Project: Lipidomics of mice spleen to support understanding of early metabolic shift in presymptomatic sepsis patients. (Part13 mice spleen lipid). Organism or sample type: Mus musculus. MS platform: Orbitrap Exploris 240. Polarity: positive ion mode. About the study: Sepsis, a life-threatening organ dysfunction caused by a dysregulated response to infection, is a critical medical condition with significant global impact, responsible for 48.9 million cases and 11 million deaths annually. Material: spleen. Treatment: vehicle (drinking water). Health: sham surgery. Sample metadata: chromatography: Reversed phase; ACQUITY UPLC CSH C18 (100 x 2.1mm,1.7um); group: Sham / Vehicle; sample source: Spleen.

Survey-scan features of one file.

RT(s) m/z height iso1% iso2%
848 758.605 1.0e6 50 -
848 1250.226 9.4e5 120 -
848 982.251 9.3e5 81 82
848 648.629 8.6e5 46 -
848 1141.213 8.3e5 - -
848 1140.212 6.9e5 - -
848 1212.280 6.7e5 - -
848 656.598 5.0e5 - -
848 1155.184 4.7e5 105 -
848 1117.084 3.5e5 - -
848 784.621 3.3e5 - -
848 1206.300 4.3e6 - -
848 738.550 2.7e6 - -
848 1137.253 2.5e6 - -
848 1024.340 9.5e5 78 77
848 740.640 8.6e5 45 -
848 1052.373 7.0e5 92 98
848 1039.356 5.3e5 - -
848 745.595 5.2e5 49 -
848 854.699 5.1e5 - -
848 608.598 4.5e5 - -
848 1038.354 4.3e5 - -
848 1294.286 3.6e5 - -
848 933.715 3.6e5 - -
848 537.535 3.4e5 - -
849 685.436 1.1e6 - -
849 1202.227 9.5e5 110 -
849 1356.254 7.9e5 - -
849 1142.193 6.6e5 57 -
849 1349.156 4.1e5 - -
850 798.681 2.9e6 59 18
850 1206.230 2.8e6 - -
850 1219.257 2.7e6 - -
850 722.630 2.7e6 45 -
850 820.663 1.9e6 60 17
850 690.603 1.4e6 37 -
850 1222.254 1.4e6 - -
850 652.588 1.1e6 - -
850 1161.182 5.9e5 - -
850 1295.288 5.1e5 128 -
850 1416.281 4.0e5 - -
850 1147.332 3.9e5 - -
850 930.774 3.7e5 - -
850 1225.302 3.6e6 94 77
850 736.644 3.4e6 52 13
850 701.512 3.2e6 46 19
850 1224.301 3.0e6 - -
850 708.613 2.1e6 48 -
850 1323.322 2.0e6 116 90
850 1283.366 2.0e6 - -
850 766.655 1.5e6 - -
850 770.258 1.1e6 74 53
850 723.532 1.0e6 - -
850 771.611 9.0e5 68 -
850 695.560 8.9e5 - -
850 1273.258 5.7e5 - -
850 1310.298 5.7e5 75 -
850 1480.241 5.4e5 - -
850 1285.364 5.3e5 - -
851 888.304 2.1e6 78 64
851 844.679 2.0e6 53 -
851 983.298 3.7e5 - -
852 750.558 7.6e5 - -
852 1445.381 7.0e5 - -
852 610.625 6.4e5 - -
852 734.629 6.3e5 - -
852 758.258 2.4e6 52 50
852 1140.732 2.2e6 86 32
852 762.661 1.6e6 51 -
852 727.527 1.4e6 62 -
852 767.659 8.9e5 - -
852 760.620 7.2e5 71 -
852 1310.382 6.8e5 - -
852 1234.374 6.5e5 - -
852 1268.343 6.0e5 53 -
852 1254.332 4.9e5 - -
853 1294.164 3.7e6 101 -
853 1294.567 3.7e6 - -
853 1315.294 3.5e6 - -
853 1335.392 3.4e6 - -
853 1260.328 2.6e6 63 -
853 1296.525 2.5e6 78 -
853 711.554 2.3e6 47 -
853 203.086 2.3e6 - -
853 359.029 1.7e6 - -
853 1296.623 1.6e6 - -
853 1296.103 1.6e6 - -
853 299.062 1.3e6 - -
853 1067.644 1.2e6 - -
853 355.070 1.2e6 - -
853 1279.339 1.0e6 - -
853 634.614 9.6e5 - -
853 285.010 8.6e5 - -
853 323.597 8.4e5 - -
853 324.097 8.1e5 - -
853 818.663 8.0e5 - -
853 1347.374 7.7e5 - -
853 324.346 7.2e5 - -
853 323.847 7.1e5 - -
853 360.029 7.1e5 - -
853 1320.382 6.2e5 - -
853 1448.381 4.9e5 - -
853 1281.368 2.9e6 84 -
853 1321.380 2.2e6 - -
853 1280.366 2.1e6 - -
853 1259.326 1.0e6 - -
853 1265.327 8.0e5 - -
853 227.450 7.2e5 - -
853 223.064 4.3e5 - -
854 837.683 2.1e6 54 -
854 732.615 8.6e5 - -
854 748.644 7.3e5 - -
854 638.656 7.2e5 60 -
854 1446.381 6.7e5 - -
854 813.600 5.4e5 - -
854 986.233 4.6e5 - -
855 792.671 2.2e6 49 -
855 797.628 1.3e6 61 -
855 870.696 1.1e6 80 -
855 1356.321 1.1e6 106 -
855 1284.365 1.0e6 50 -
855 1148.315 1.0e6 - -
855 1415.375 7.1e5 - -
855 1150.314 6.9e5 105 -
855 565.567 6.8e5 - -
855 603.532 5.6e5 - -
855 1192.258 5.1e5 - -
855 1161.346 1.2e6 98 -
855 1160.350 1.0e6 - -
855 1200.073 8.0e5 104 -
855 834.719 4.6e5 - -
855 848.734 4.6e5 - -
855 684.203 4.1e5 - -
855 920.707 4.0e5 - -
855 920.758 3.9e5 - -
856 656.619 2.2e6 45 -
856 597.545 1.6e6 31 -
856 313.274 1.6e6 - -
856 687.514 1.4e6 48 -
856 1232.041 9.8e5 86 46
856 681.495 8.9e5 - -
856 1211.109 7.9e5 - -
856 670.634 4.6e5 - -
856 749.485 4.4e5 - -
856 631.566 3.7e5 - -
856 755.502 3.6e5 - -
856 950.802 3.6e5 - -
857 1271.258 2.8e6 - -
857 642.600 1.9e6 46 -
857 1327.320 1.4e6 54 -
857 341.305 1.3e6 26 -
857 750.408 1.0e6 57 63
857 1084.304 9.9e5 101 86
857 1308.299 6.4e5 120 -
857 946.770 4.8e5 69 -
857 894.695 1.6e6 65 27
857 1098.321 6.0e5 106 -
857 1193.254 3.7e5 - -
858 1242.081 2.9e6 83 36
858 1112.339 2.2e6 104 -
858 1122.240 1.8e6 - -
858 1155.382 1.3e6 - -
858 1100.326 8.6e5 55 46
858 1147.266 5.6e5 - -
858 705.501 5.0e5 56 -
859 1142.384 3.4e6 112 89
859 1156.391 2.5e6 114 87
859 778.590 2.1e6 58 15
859 721.596 1.8e6 45 -
859 1268.105 1.3e6 108 59
859 1116.514 1.2e6 - -
859 716.641 1.2e6 36 -
859 1115.482 1.1e6 - -
859 1115.194 1.1e6 133 -
859 605.550 1.1e6 - -
859 299.062 1.0e6 - -
859 359.028 9.4e5 - -
859 1039.268 9.3e5 - -
859 355.070 8.1e5 - -
859 548.504 7.8e5 34 -
859 1341.337 5.6e5 91 69
859 623.561 5.3e5 - -
859 285.010 5.2e5 - -
859 1141.366 5.0e5 - -
859 1161.282 5.0e5 76 -
859 339.290 4.1e5 - -
859 713.529 3.7e5 - -
859 661.517 3.4e6 43 13
859 682.636 1.0e6 53 -
859 1037.271 6.6e5 96 -
859 694.635 6.5e5 - -
859 696.649 3.8e5 - -
860 1187.358 2.5e6 107 -
860 687.534 2.0e6 33 -
860 1186.359 2.0e6 - -
860 749.548 1.1e6 - -
860 708.650 6.9e5 64 -
860 786.639 4.1e5 - -
860 881.681 4.0e5 - -
861 744.593 1.9e6 61 20
861 1010.324 1.1e6 88 96
861 950.285 6.6e5 - -
861 951.286 6.4e5 83 -
861 1338.384 4.4e5 106 -
861 772.624 4.0e5 - -
861 784.666 3.5e5 - -
861 800.654 3.5e5 - -
861 1281.300 7.6e5 121 -
861 876.728 4.7e5 - -
863 772.274 1.5e6 72 54
863 1477.242 1.2e6 116 -
863 694.598 8.8e5 56 -
863 904.758 7.5e5 49 -
863 750.661 3.8e5 - -
863 686.585 3.1e6 45 17
863 707.704 2.6e6 51 13
863 1318.232 1.3e6 97 45
863 870.695 1.2e6 70 22
863 693.689 6.1e5 52 -
863 749.749 3.9e5 - -
863 1283.372 3.4e5 - -
864 958.807 6.7e5 54 -
864 1309.400 5.1e5 - -
864 1368.270 5.0e5 - -
864 1280.372 3.8e5 - -
864 948.307 3.7e5 - -
865 622.614 3.9e6 51 9
865 892.244 3.2e6 84 79
865 604.603 1.5e6 44 -
865 692.619 1.4e6 50 -
865 695.703 1.3e6 46 -
865 1480.241 8.1e5 - -
865 1232.274 7.2e5 103 85
865 907.699 6.7e5 60 -
865 909.714 6.5e5 62 -
865 1176.211 5.8e5 116 -
865 794.687 5.2e5 - -
865 850.656 4.0e5 - -
865 906.774 3.9e5 - -
865 713.549 3.5e5 - -
865 834.679 4.2e6 54 16
865 644.596 2.1e6 47 -
865 697.574 9.0e5 41 -
865 720.615 5.2e5 - -
865 1354.256 5.1e5 113 80
865 923.675 4.0e5 - -
865 1306.399 3.8e5 112 -
866 666.604 2.6e6 45 -
866 671.560 2.0e6 36 -
866 1272.258 1.4e6 - -
866 902.744 1.0e6 63 -
866 935.731 9.5e5 52 -
866 687.534 7.5e5 - -
866 949.689 4.9e5 67 -
867 1382.290 3.8e6 - -
867 906.260 3.1e6 91 74
867 1262.356 2.3e6 108 -
867 930.773 1.4e6 60 -
867 933.715 9.5e5 62 -
867 1481.242 6.3e5 - -
867 1308.401 5.2e5 - -
867 876.306 4.2e5 - -
867 1250.329 4.0e5 - -
867 852.649 4.0e5 - -
867 951.702 3.3e5 - -
867 1371.602 2.1e6 - -
867 1368.604 1.8e6 - -
867 1333.346 1.3e6 84 102
867 1395.399 1.1e6 - -
867 359.028 1.1e6 - -
867 203.086 9.1e5 - -
867 299.062 8.7e5 - -
867 1112.341 8.7e5 76 -
867 1373.600 7.9e5 - -
867 268.978 6.9e5 - -
867 285.010 6.2e5 - -
867 1440.459 5.6e5 100 82
867 818.262 5.1e5 - -
867 1438.459 5.0e5 - -
867 445.120 4.1e5 - -
867 570.458 3.7e5 - -
868 1369.166 3.5e6 106 84
868 1370.209 3.4e6 70 59
868 1389.308 2.6e6 123 -
868 1368.165 2.5e6 - -
868 928.760 2.3e6 59 -
868 1409.411 1.8e6 - -
868 1369.104 1.3e6 203 -
868 1354.358 1.0e6 111 -
868 355.070 9.9e5 - -
868 1126.390 8.3e5 94 77
868 1353.360 6.9e5 - -
868 1333.224 5.6e5 74 -
868 759.566 4.9e5 - -
868 1421.390 4.9e5 - -
868 342.353 4.8e5 - -
868 342.103 4.2e5 - -
868 342.603 4.2e5 - -
868 342.470 3.7e5 - -
868 343.101 3.4e5 - -
868 342.588 3.3e5 - -
869 1479.242 1.2e6 - -
869 1476.241 9.6e5 - -
869 1417.393 4.5e5 - -
869 829.716 4.3e5 - -
869 950.286 4.3e5 77 91
869 886.750 3.3e5 - -
870 1102.213 6.6e5 51 50
870 1101.213 5.9e5 - -
870 1100.214 5.2e5 - -
870 984.823 4.0e5 79 -
871 830.699 4.2e5 52 -
871 917.720 3.9e5 58 -
872 1040.246 1.1e6 95 89
872 1234.364 5.6e5 113 -
872 1296.282 5.0e5 - -
874 656.583 4.3e6 43 11
874 661.538 1.8e6 44 10
874 712.645 1.6e6 50 15
874 677.512 9.4e5 49 -
874 698.630 9.1e5 49 -
874 592.676 6.4e5 53 -
874 685.615 3.7e5 - -
874 922.771 3.6e5 52 -
874 1322.323 3.6e6 - -
874 650.645 1.8e6 46 -
874 1356.316 1.2e6 - -
874 962.322 1.1e6 91 71
874 672.627 8.7e5 38 -
874 723.732 4.4e5 - -
875 1325.322 3.8e6 70 -
875 844.277 5.3e5 - -
875 659.559 4.7e5 - -
875 1297.285 4.4e5 63 -
876 890.319 3.9e6 - -
876 687.553 3.8e6 43 9
876 891.320 3.5e6 82 44
876 738.661 2.8e6 59 17
876 703.528 2.1e6 36 15
876 724.645 1.6e6 61 -
876 1229.399 8.4e5 - -
876 845.278 6.8e5 70 -
876 203.086 6.3e5 - -
876 912.766 6.2e5 - -
876 1215.385 5.8e5 - -
876 1431.377 5.1e5 54 -
876 750.554 4.8e5 - -
876 1294.285 4.7e5 108 -
876 202.078 3.3e6 - -
876 1216.402 2.6e6 89 98
876 1230.408 1.7e6 107 106
876 299.062 5.1e5 - -
876 840.708 4.9e5 70 -
876 966.813 3.8e5 - -
876 1174.350 3.3e5 - -
877 713.569 2.5e6 41 16
877 729.543 1.3e6 58 18
877 736.644 1.2e6 42 -
877 750.661 1.0e6 51 -
877 832.278 9.3e5 82 65
877 910.750 4.6e5 - -
877 1354.337 4.5e5 132 -
877 755.559 4.1e5 - -
878 1204.314 3.7e6 108 -
878 1262.363 2.9e6 106 99
878 764.676 1.9e6 45 11
878 1260.377 9.9e5 113 -
878 1131.333 9.5e5 93 59
878 1130.331 7.8e5 - -
878 1248.339 4.1e5 86 75
878 734.630 1.3e6 52 -
878 790.692 3.6e5 - -
879 1086.343 6.7e5 54 -
879 1084.345 5.8e5 107 -
879 739.586 5.0e5 43 -
879 794.686 4.1e5 - -
880 288.922 7.3e5 - -
880 709.718 5.3e5 43 -
880 1056.277 2.1e6 85 94
880 636.630 1.6e6 48 -
880 658.612 1.2e6 41 -
880 878.743 8.2e5 - -
880 1422.274 5.4e5 57 -
880 618.619 4.9e5 - -
880 1192.264 3.5e5 - -
880 616.463 3.3e5 - -
880 468.390 3.3e5 - -
881 1484.439 3.4e6 135 -
881 1465.329 2.3e6 72 60
881 1443.166 1.9e6 118 81
881 1443.218 1.6e6 127 92
881 1443.641 1.4e6 129 -
881 1463.328 1.3e6 116 -
881 1446.208 1.3e6 - -
881 1442.166 1.2e6 - -
881 1446.637 1.0e6 - -
881 1443.593 9.2e5 87 -
881 1483.427 8.9e5 - -
881 1408.368 7.2e5 125 100
881 1428.374 5.8e5 128 104
